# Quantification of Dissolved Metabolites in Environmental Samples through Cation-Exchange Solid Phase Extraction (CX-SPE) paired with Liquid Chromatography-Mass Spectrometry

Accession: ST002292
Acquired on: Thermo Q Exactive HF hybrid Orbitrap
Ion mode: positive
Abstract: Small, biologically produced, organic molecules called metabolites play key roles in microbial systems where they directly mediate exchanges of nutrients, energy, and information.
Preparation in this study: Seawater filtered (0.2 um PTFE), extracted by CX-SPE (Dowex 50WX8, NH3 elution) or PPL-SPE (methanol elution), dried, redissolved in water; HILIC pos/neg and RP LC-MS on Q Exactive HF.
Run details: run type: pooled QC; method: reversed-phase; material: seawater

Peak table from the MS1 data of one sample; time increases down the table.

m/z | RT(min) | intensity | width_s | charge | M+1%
289.915 | 0.70 | 2.2e5 | 2 | - | -
149.027 | 0.70 | 2.2e5 | 2 | - | -
508.877 | 0.70 | 2.1e5 | 2 | - | -
372.856 | 0.70 | 2.1e5 | 2 | - | -
103.051 | 0.70 | 2.1e5 | 2 | - | -
133.097 | 0.70 | 1.9e5 | 2 | - | -
193.941 | 0.70 | 1.9e5 | 2 | - | -
586.854 | 0.70 | 1.9e5 | 1 | - | -
191.054 | 0.70 | 1.9e5 | 2 | - | -
509.847 | 0.70 | 1.8e5 | 2 | - | -
593.854 | 0.70 | 1.7e5 | 2 | - | -
169.058 | 0.70 | 1.7e5 | 2 | - | -
158.167 | 0.70 | 1.7e5 | 1 | - | -
355.074 | 0.70 | 1.3e5 | 2 | - | -
312.931 | 0.70 | 6.6e5 | 3 | - | -
129.066 | 0.70 | 6.5e5 | 2 | - | -
252.144 | 0.70 | 6.2e5 | 2 | - | -
632.078 | 0.70 | 6.0e5 | 2 | - | -
146.081 | 0.70 | 6.0e5 | 2 | - | -
171.186 | 0.70 | 6.0e5 | 2 | - | -
249.898 | 0.70 | 5.0e5 | 3 | - | -
334.875 | 0.70 | 4.8e5 | 3 | - | -
419.853 | 0.70 | 4.8e5 | 2 | - | -
204.087 | 0.70 | 4.4e5 | 6 | - | -
141.066 | 0.70 | 3.7e5 | 2 | - | -
133.061 | 0.70 | 3.4e5 | 2 | - | -
168.065 | 0.70 | 3.0e5 | 2 | - | -
224.113 | 0.70 | 2.9e5 | 2 | - | -
374.893 | 0.70 | 2.8e5 | 2 | - | -
113.035 | 0.70 | 2.8e5 | 6 | - | -
542.811 | 0.70 | 2.8e5 | 1 | - | -
206.102 | 0.70 | 2.6e5 | 2 | - | -
151.061 | 0.70 | 2.5e5 | 2 | - | -
186.076 | 0.70 | 2.4e5 | 1 | - | -
202.107 | 0.70 | 2.3e5 | 2 | - | -
119.045 | 0.70 | 2.3e5 | 4 | - | -
90.055 | 0.70 | 2.3e5 | 2 | - | -
188.035 | 0.70 | 2.3e5 | 3 | - | -
450.083 | 0.70 | 2.1e5 | 2 | - | -
144.063 | 0.70 | 1.8e5 | 2 | - | -
